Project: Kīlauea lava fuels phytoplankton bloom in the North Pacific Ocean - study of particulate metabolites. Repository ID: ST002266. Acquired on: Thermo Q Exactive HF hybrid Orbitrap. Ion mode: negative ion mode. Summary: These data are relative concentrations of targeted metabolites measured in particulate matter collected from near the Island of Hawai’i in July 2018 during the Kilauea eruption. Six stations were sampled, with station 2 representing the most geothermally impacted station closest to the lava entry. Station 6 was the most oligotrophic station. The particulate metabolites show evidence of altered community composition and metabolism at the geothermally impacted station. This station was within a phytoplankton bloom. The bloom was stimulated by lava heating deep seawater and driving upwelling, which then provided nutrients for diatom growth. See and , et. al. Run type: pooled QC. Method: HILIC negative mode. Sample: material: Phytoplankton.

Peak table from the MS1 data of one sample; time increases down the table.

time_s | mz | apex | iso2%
115 | 117.091 | 1.0e5 | -
115 | 268.071 | 8.7e4 | -
116 | 178.843 | 2.1e5 | -
116 | 163.076 | 1.5e5 | -
116 | 61.009 | 1.1e5 | -
116 | 135.035 | 5.6e4 | -
117 | 176.843 | 2.9e5 | -
117 | 160.911 | 2.6e5 | -
117 | 180.840 | 1.6e5 | -
117 | 222.791 | 1.6e5 | -
117 | 168.102 | 1.0e5 | -
117 | 87.008 | 9.7e4 | -
118 | 201.149 | 2.2e5 | -
118 | 61.017 | 9.7e4 | -
118 | 109.040 | 9.6e4 | -
118 | 325.185 | 9.6e4 | -
118 | 212.872 | 9.1e4 | -
118 | 220.793 | 8.8e4 | -
118 | 390.848 | 8.1e4 | -
118 | 187.097 | 6.3e4 | -
119 | 165.019 | 1.4e5 | -
119 | 148.112 | 9.6e4 | -
120 | 280.265 | 1.2e5 | -
120 | 281.249 | 1.0e5 | -
120 | 391.141 | 1.0e5 | -
121 | 227.740 | 1.4e5 | -
121 | 112.985 | 1.3e5 | -
121 | 173.118 | 1.1e5 | -
121 | 184.097 | 1.1e5 | -
121 | 227.093 | 6.7e4 | -
121 | 145.086 | 2.8e5 | -
121 | 213.964 | 1.2e5 | -
121 | 112.998 | 1.1e5 | -
122 | 60.957 | 1.9e5 | -
123 | 125.899 | 6.4e4 | -
124 | 84.008 | 1.3e5 | -
124 | 124.990 | 9.5e4 | -
124 | 137.027 | 8.6e4 | -
124 | 239.113 | 6.6e4 | -
125 | 106.040 | 3.5e5 | -
126 | 256.086 | 1.1e5 | -
126 | 196.903 | 6.9e4 | -
128 | 228.160 | 3.0e5 | -
128 | 187.134 | 2.2e5 | -
128 | 229.156 | 1.3e5 | -
128 | 268.071 | 6.0e4 | -
129 | 87.044 | 3.5e5 | -
129 | 137.024 | 3.0e5 | -
129 | 154.087 | 2.3e5 | -
129 | 117.018 | 6.6e4 | -
130 | 129.055 | 1.7e5 | -
130 | 149.060 | 1.4e5 | -
130 | 297.135 | 9.9e4 | -
131 | 138.019 | 2.4e5 | -
131 | 183.102 | 1.3e5 | -
131 | 167.053 | 6.4e4 | -
132 | 60.974 | 1.0e5 | -
132 | 192.911 | 8.1e4 | -
132 | 260.129 | 6.1e4 | -
133 | 171.011 | 3.5e5 | -
133 | 60.980 | 1.1e5 | -
133 | 250.145 | 9.1e4 | -
134 | 199.097 | 1.5e5 | -
135 | 249.970 | 2.8e5 | -
135 | 181.991 | 1.1e5 | -
135 | 222.970 | 1.0e5 | -
135 | 98.024 | 8.2e4 | -
135 | 121.028 | 3.1e5 | -
135 | 61.027 | 2.0e5 | -
135 | 151.039 | 1.5e5 | -
135 | 163.076 | 1.5e5 | -
135 | 61.004 | 1.4e5 | -
135 | 622.991 | 1.2e5 | -
136 | 127.050 | 3.3e5 | -
136 | 60.983 | 3.3e5 | -
136 | 157.086 | 2.3e5 | -
136 | 238.109 | 7.7e4 | -
136 | 215.092 | 7.3e4 | -
137 | 143.070 | 1.9e5 | -
137 | 169.086 | 1.6e5 | -
137 | 185.081 | 1.3e5 | -
137 | 139.006 | 1.1e5 | -
137 | 140.071 | 1.1e5 | -
137 | 115.039 | 1.0e5 | -
137 | 157.050 | 7.8e4 | -
137 | 171.066 | 6.5e4 | -
138 | 159.102 | 2.2e5 | -
138 | 204.124 | 1.9e5 | -
138 | 265.158 | 1.2e5 | -
138 | 201.124 | 1.2e5 | -
138 | 187.097 | 1.1e5 | -
138 | 189.113 | 1.0e5 | -
138 | 127.075 | 8.4e4 | -
138 | 107.049 | 6.2e4 | -
139 | 60.869 | 3.0e5 | -
139 | 226.108 | 1.3e5 | -
140 | 170.082 | 6.9e4 | -
140 | 87.008 | 6.3e4 | -
141 | 169.098 | 2.8e5 | -
141 | 61.036 | 1.7e5 | -
141 | 61.009 | 1.1e5 | -
141 | 240.871 | 9.8e4 | -
142 | 61.017 | 1.7e5 | -
142 | 227.736 | 1.3e5 | -
142 | 72.992 | 8.7e4 | -
143 | 90.970 | 2.2e5 | -
143 | 192.911 | 6.3e4 | -
145 | 140.965 | 6.9e4 | -
146 | 60.947 | 2.0e5 | -
146 | 164.035 | 1.5e5 | -
146 | 222.970 | 5.6e4 | -
147 | 168.049 | 2.7e5 | -
149 | 256.086 | 1.2e5 | -
150 | 61.027 | 1.7e5 | -
152 | 91.021 | 3.0e5 | -
152 | 227.733 | 1.4e5 | -
152 | 76.990 | 8.2e4 | -
152 | 84.008 | 1.2e5 | -
155 | 61.017 | 1.1e5 | -
155 | 118.926 | 1.1e5 | -
157 | 156.943 | 1.0e5 | -
157 | 192.911 | 8.8e4 | -
158 | 268.071 | 1.3e5 | -
158 | 243.160 | 1.0e5 | -
158 | 325.185 | 7.9e4 | -
158 | 98.024 | 6.8e4 | -
159 | 186.113 | 2.1e5 | -
159 | 473.284 | 1.1e5 | -
159 | 286.912 | 9.3e4 | -
160 | 61.037 | 7.9e4 | -
160 | 117.018 | 6.9e4 | -
161 | 60.869 | 3.3e5 | -
162 | 206.046 | 1.0e5 | -
163 | 155.946 | 1.5e5 | -
164 | 174.954 | 1.7e5 | -
164 | 212.937 | 7.8e4 | -
165 | 61.027 | 1.9e5 | -
165 | 357.062 | 1.9e5 | -
165 | 310.902 | 1.3e5 | -
165 | 148.112 | 6.6e4 | -
167 | 60.974 | 1.2e5 | -
167 | 60.979 | 1.1e5 | -
168 | 95.024 | 5.2e4 | -
169 | 156.996 | 1.1e5 | -
169 | 115.039 | 6.7e4 | -
169 | 239.113 | 6.6e4 | -
170 | 117.091 | 8.2e4 | -
171 | 61.003 | 2.7e5 | -
171 | 311.169 | 7.5e4 | -
172 | 286.912 | 6.9e4 | -
172 | 222.970 | 6.5e4 | -
172 | 118.926 | 6.3e4 | -
174 | 336.080 | 1.2e5 | -
174 | 238.109 | 1.1e5 | -
174 | 167.053 | 6.8e4 | -
178 | 60.958 | 1.3e5 | -
178 | 61.010 | 1.2e5 | -
178 | 98.955 | 9.7e4 | -
179 | 125.035 | 2.0e5 | -
179 | 79.956 | 1.2e5 | -
179 | 115.039 | 5.9e4 | -
179 | 60.869 | 3.1e5 | -
179 | 61.003 | 1.7e5 | -
179 | 298.957 | 1.1e5 | -
180 | 311.169 | 5.8e4 | -
181 | 60.975 | 9.5e4 | -
182 | 562.875 | 2.6e5 | -
182 | 61.036 | 1.3e5 | -
183 | 89.023 | 1.1e5 | -
184 | 209.045 | 1.9e5 | -
184 | 127.896 | 1.5e5 | -
185 | 140.009 | 2.1e5 | -
185 | 417.839 | 1.4e5 | -
185 | 340.908 | 1.3e5 | -
185 | 107.933 | 1.3e5 | -
185 | 280.265 | 1.2e5 | -
185 | 651.808 | 1.1e5 | -
185 | 122.032 | 9.4e4 | -
185 | 212.937 | 8.7e4 | -
185 | 129.091 | 6.6e4 | -
186 | 348.870 | 3.1e5 | -
186 | 61.027 | 1.8e5 | -
186 | 439.801 | 1.5e5 | -
186 | 526.736 | 1.4e5 | -
186 | 167.836 | 1.3e5 | -
186 | 606.703 | 9.4e4 | -
186 | 218.828 | 7.4e4 | -
186 | 246.058 | 6.1e4 | -
187 | 194.868 | 1.9e5 | -
187 | 392.699 | 1.5e5 | -
187 | 285.800 | 1.3e5 | -
187 | 528.734 | 1.2e5 | -
187 | 419.837 | 1.1e5 | -
187 | 283.802 | 1.1e5 | -
187 | 132.928 | 9.1e4 | -
188 | 214.081 | 2.8e5 | -
188 | 105.935 | 2.6e5 | -
188 | 394.697 | 1.6e5 | -
188 | 385.732 | 1.3e5 | -
188 | 115.932 | 9.6e4 | -
